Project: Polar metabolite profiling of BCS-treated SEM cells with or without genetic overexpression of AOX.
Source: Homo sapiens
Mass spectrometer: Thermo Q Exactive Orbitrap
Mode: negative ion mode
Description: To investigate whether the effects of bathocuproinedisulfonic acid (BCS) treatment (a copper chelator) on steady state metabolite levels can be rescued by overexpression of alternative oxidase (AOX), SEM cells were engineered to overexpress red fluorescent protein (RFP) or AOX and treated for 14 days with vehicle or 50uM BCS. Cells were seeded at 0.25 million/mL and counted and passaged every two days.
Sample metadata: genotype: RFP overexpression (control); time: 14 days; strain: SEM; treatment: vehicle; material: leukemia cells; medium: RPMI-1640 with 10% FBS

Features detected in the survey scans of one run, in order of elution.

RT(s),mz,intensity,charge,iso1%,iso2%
401,398.957,2.5e5,-,-,-
401,338.015,2.5e5,-,-,-
401,395.179,1.6e5,-,-,-
401,407.062,1.2e5,-,-,-
401,595.977,9.4e4,1,44,-
401,352.972,9.1e4,-,-,-
401,425.003,8.5e4,-,-,-
401,626.954,8.3e4,-,-,-
401,406.043,8.2e4,-,-,-
401,156.001,8.2e4,-,-,-
401,423.058,8.1e4,-,-,-
401,185.118,8.0e4,-,-,-
401,386.973,7.9e4,-,-,-
401,417.950,7.5e4,-,-,-
401,207.023,7.2e4,-,-,-
401,245.021,6.6e4,-,-,-
403,94.996,6.6e4,-,-,-
404,553.003,1.0e6,-,-,-
404,458.902,2.7e5,-,-,-
404,460.900,1.5e5,-,-,-
404,770.961,1.3e5,-,-,-
404,749.984,1.1e5,-,-,-
404,205.035,8.7e4,-,-,-
404,518.016,7.9e4,-,-,-
405,275.037,6.9e4,-,-,-
406,112.988,7.2e5,-,-,-
406,150.042,1.1e5,-,-,-
406,172.025,8.5e4,-,-,-
406,736.996,7.2e4,-,-,-
406,135.045,7.1e4,-,-,-
406,159.066,6.4e4,-,-,-
407,219.015,6.5e4,-,-,-
409,721.001,9.2e4,1,36,-
409,152.035,6.6e4,-,-,-
410,197.996,1.2e5,-,-,-
410,145.051,1.1e5,-,-,-
410,119.035,9.1e4,-,-,-
410,335.000,7.7e4,-,-,-
412,335.038,8.9e4,-,-,-
413,189.004,4.1e5,-,-,-
413,207.051,1.8e5,-,-,-
413,187.097,1.1e5,-,-,-
413,334.996,1.0e5,-,-,-
413,157.050,8.6e4,-,-,-
415,228.993,1.5e5,-,-,-
415,191.039,7.0e4,-,-,-
416,99.009,1.5e6,-,-,-
418,170.008,1.1e5,-,-,-
418,124.988,9.2e4,-,-,-
418,206.030,8.5e4,-,-,-
419,356.998,2.0e5,1,19,11
419,169.016,1.5e5,-,-,-
419,134.046,8.3e4,-,-,-
421,260.992,1.4e6,-,-,-
421,229.986,1.2e6,-,-,-
421,350.976,1.1e6,-,-,-
421,276.987,6.8e5,-,-,-
421,275.979,5.5e5,-,-,-
421,273.976,4.9e5,-,-,-
421,303.975,4.8e5,-,-,-
421,261.979,3.8e5,-,-,-
421,395.183,1.4e5,-,-,-
421,352.970,1.1e5,-,-,-
421,428.935,9.5e4,-,-,-
421,128.035,6.1e5,1,9,-
421,586.992,4.9e5,1,15,-
421,380.986,3.3e5,-,-,-
421,416.946,3.1e5,1,12,-
421,584.976,2.8e5,1,13,-
421,153.990,2.6e5,-,-,-
421,760.969,2.4e5,-,-,-
421,270.101,2.2e5,-,-,-
421,594.977,2.1e5,1,19,-
421,108.003,1.6e5,-,-,-
421,169.087,9.8e4,-,-,-
421,131.071,9.6e4,-,-,-
421,461.902,9.5e4,-,-,-
421,111.020,8.8e4,-,-,-
421,372.958,8.6e4,-,-,-
421,122.033,8.6e4,-,-,-
421,213.186,7.9e4,-,-,-
421,176.028,7.8e4,-,-,-
421,199.098,7.6e4,-,-,-
421,318.031,7.5e4,-,-,-
421,295.885,7.0e4,-,-,-
421,103.040,6.7e4,-,-,-
421,131.023,6.7e4,-,-,-
421,103.003,6.7e4,-,-,-
422,366.040,1.3e5,1,31,-
424,122.991,1.6e6,-,-,-
424,426.937,1.3e6,1,23,-
424,330.046,1.2e6,-,-,-
424,151.981,1.1e6,-,-,-
424,228.012,1.0e6,-,-,-
424,812.923,9.7e5,1,45,-
424,98.743,9.7e5,-,-,-
424,261.981,8.7e5,-,-,-
424,398.957,7.6e5,-,-,-
424,321.985,6.0e5,-,-,-
424,171.987,5.4e5,-,-,-
